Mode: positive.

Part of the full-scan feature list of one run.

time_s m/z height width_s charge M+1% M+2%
161 158.008 9.1e0 6 - - -
161 139.968 9.1e0 7 - - -
161 128.958 2.8e1 9 - - -
161 201.009 1.3e1 3 - - -
161 186.963 1.3e1 3 - - -
162 202.114 4.3e1 2 - - -
162 130.970 1.7e1 3 - - -
164 201.131 2.3e1 3 - - -
164 304.194 1.5e1 4 - - -
166 516.241 3.2e1 7 - - -
166 259.051 3.4e1 4 - - -
166 158.084 2.2e1 5 - - -
166 111.021 1.5e1 2 - - -
167 254.090 1.6e1 4 - - -
167 201.021 1.3e1 5 - - -
167 158.968 5.0e1 20 - - -
169 130.971 2.3e1 5 - - -
170 259.047 4.6e1 3 - - -
170 143.971 8.7e0 4 - - -
171 159.033 3.8e1 3 - - -
171 275.020 1.5e1 4 - - -
172 132.107 3.1e1 4 - - -
172 184.986 8.3e0 5 - - -
173 401.213 1.7e1 5 - - -
173 115.970 1.2e1 2 - - -
174 288.205 1.7e1 2 - - -
175 145.968 1.0e1 3 - - -
176 135.104 3.5e1 3 - - -
176 229.159 2.7e1 3 - - -
176 375.229 1.0e1 6 - - -
176 137.064 8.8e0 6 - - -
177 243.142 5.3e1 3 - - -
177 114.973 1.2e1 3 - - -
178 235.074 2.4e1 2 - - -
179 189.062 1.5e1 5 - - -
180 115.966 1.1e1 5 - - -
180 158.012 1.1e1 4 - - -
180 230.166 1.0e1 3 - - -
180 186.954 1.7e1 5 - - -
180 358.202 1.1e1 4 - - -
182 112.016 8.1e0 7 - - -
182 186.964 1.4e1 4 - - -
182 136.074 1.0e1 4 - - -
183 700.166 2.7e1 2 - - -
185 102.095 2.6e1 12 - - -
185 130.972 2.9e1 19 - - -
186 128.956 3.1e1 27 - - -
186 434.176 2.3e1 3 - - -
187 182.989 1.4e1 9 - - -
187 274.175 1.1e1 4 - - -
187 111.990 1.0e1 3 - - -
188 112.020 9.1e0 4 - - -
189 886.242 4.1e1 4 - - -
191 623.219 3.6e1 3 - - -
191 624.236 1.8e1 2 - - -
191 158.963 3.7e1 5 - - -
192 518.259 8.3e0 5 - - -
192 263.155 3.2e1 3 - - -
192 155.001 2.5e1 4 - - -
193 483.056 4.9e1 4 - - -
193 182.979 1.3e1 3 - - -
193 186.962 1.7e1 5 - - -
193 111.986 8.2e0 5 - - -
194 295.173 3.0e1 3 - - -
194 373.254 1.2e1 2 - - -
194 158.008 1.0e1 3 - - -
195 177.057 1.4e1 3 - - -
195 145.933 9.1e0 4 - - -
196 727.211 5.0e1 4 - - -
196 158.968 4.9e1 25 - - -
197 115.966 1.3e1 7 - - -
198 494.171 5.4e1 3 - - -
198 111.023 1.8e1 4 - - -
198 186.968 1.8e1 6 - - -
199 277.127 3.0e1 3 - - -
199 441.119 2.3e1 3 - - -
199 114.972 1.4e1 4 - - -
199 112.019 9.2e0 4 - - -
199 155.010 2.8e1 4 - - -
199 102.097 2.4e1 4 - - -
199 139.044 1.0e1 5 - - -
201 209.158 3.5e1 3 - - -
201 573.274 1.6e1 2 - - -
202 730.181 5.2e1 4 - - -
202 568.125 1.8e1 5 - - -
202 464.190 1.7e1 4 - - -
202 107.078 1.1e1 3 - - -
202 448.252 1.0e1 5 - - -
203 582.161 1.8e1 3 - - -
203 111.023 1.8e1 3 - - -
203 744.219 1.1e1 5 - - -
203 130.972 2.5e1 8 - - -
203 346.235 1.7e1 3 - - -
204 155.006 2.1e1 3 - - -
204 341.145 3.1e1 4 - - -
204 144.068 1.4e1 4 - - -
205 186.967 1.7e1 12 - - -
205 551.942 1.6e1 4 - - -
205 114.969 1.2e1 3 - - -
205 182.987 1.0e1 4 - - -
205 130.968 2.3e1 5 - - -
205 115.967 1.2e1 6 - - -
205 110.022 9.1e0 4 - - -
206 128.955 3.0e1 4 - - -
206 339.125 1.8e1 4 - - -
206 185.993 1.3e1 5 - - -
207 286.186 8.1e0 4 - - -
208 155.002 2.7e1 5 - - -
209 112.019 1.0e1 4 - - -
209 583.176 3.2e1 5 - - -
209 177.062 1.0e1 5 - - -
210 128.958 2.7e1 5 - - -
210 158.008 9.5e0 7 - - -
211 128.955 2.7e1 4 - - -
211 102.095 2.2e1 13 - - -
211 111.026 2.1e1 13 - - -
211 182.997 1.1e1 5 - - -
212 158.971 4.1e1 4 - - -
212 433.227 1.6e1 3 - - -
212 151.046 1.2e1 2 - - -
212 201.003 1.0e1 4 - - -
213 363.113 5.7e1 2 - - -
213 457.122 4.9e1 4 - - -
213 127.080 5.9e1 2 - - -
213 743.208 5.0e1 3 - - -
213 325.158 4.5e1 3 - - -
214 437.186 3.3e1 4 - - -
214 155.002 2.1e1 6 - - -
214 145.058 1.1e1 4 - - -
215 377.186 2.0e1 4 - - -
216 725.072 1.2e1 4 - - -
216 607.618 5.4e1 3 2 119 -
216 1215.238 5.3e1 3 - - -
216 680.078 3.4e1 3 - - -
217 603.144 3.8e1 3 - - -
217 1183.257 1.2e1 2 - - -
217 495.295 2.0e1 4 - - -
218 439.190 1.6e1 4 - - -
218 130.165 3.1e1 4 - - -
219 369.127 3.4e1 5 - - -
219 463.078 9.1e0 4 - - -
219 100.512 8.1e0 10 - - -
220 728.221 2.5e1 3 - - -
220 382.252 1.9e1 3 - - -
220 201.018 1.3e1 4 - - -
221 221.086 3.5e1 5 - - -
221 147.049 3.7e1 3 - - -
222 773.224 4.3e1 4 - - -
222 616.273 3.9e1 3 - - -
222 255.136 2.3e1 4 - - -
222 185.991 1.2e1 5 - - -
222 111.988 1.1e1 6 - - -
223 128.953 2.6e1 5 - - -
223 102.095 2.2e1 19 - - -
224 437.215 5.9e1 3 - - -
224 158.967 3.9e1 5 - - -
224 112.018 1.4e1 3 - - -
225 667.863 2.7e1 5 - - -
225 113.967 4.8e1 5 - - -
226 452.187 3.1e1 3 - - -
227 634.077 4.7e1 3 - - -
227 1246.211 1.1e1 4 - - -
227 159.110 1.1e1 4 - - -
227 582.375 5.1e1 3 - - -
227 461.114 2.8e1 4 - - -
227 598.154 2.7e1 3 - - -
227 1194.307 2.0e1 4 - - -
228 1183.278 2.2e1 5 - - -
228 1219.249 1.4e1 4 - - -
228 607.616 5.8e1 7 - - -
228 318.213 3.0e1 4 - - -
228 609.109 3.0e1 3 - - -
228 338.561 2.9e1 3 - - -
228 629.135 1.9e1 6 - - -
228 1798.383 1.0e1 5 - - -
229 675.099 1.8e1 4 - - -
229 112.020 8.0e0 4 - - -
230 603.138 5.1e1 6 - - -
230 128.958 2.9e1 3 - - -
230 338.554 2.6e1 6 - - -
230 634.579 9.1e0 3 - - -
231 608.112 5.6e1 3 - - -
231 408.183 5.9e1 5 - - -
231 407.185 2.7e1 3 - - -
231 636.095 2.1e1 3 - - -
232 422.171 5.3e1 3 - - -
232 1200.250 2.0e1 4 - - -
232 600.127 4.4e1 6 - - -
232 1199.223 3.7e1 3 - - -
232 599.615 2.9e1 3 - - -
232 565.492 1.7e1 4 - - -
233 587.148 4.6e1 2 - - -
233 618.080 2.8e1 6 - - -
233 377.165 1.4e1 4 - - -
234 302.217 1.6e1 2 - - -
234 524.166 4.3e1 3 - - -
234 724.112 3.7e1 3 1 73 -
234 349.155 1.7e1 6 - - -
235 442.131 3.1e1 3 - - -
235 1134.333 2.2e1 2 - - -
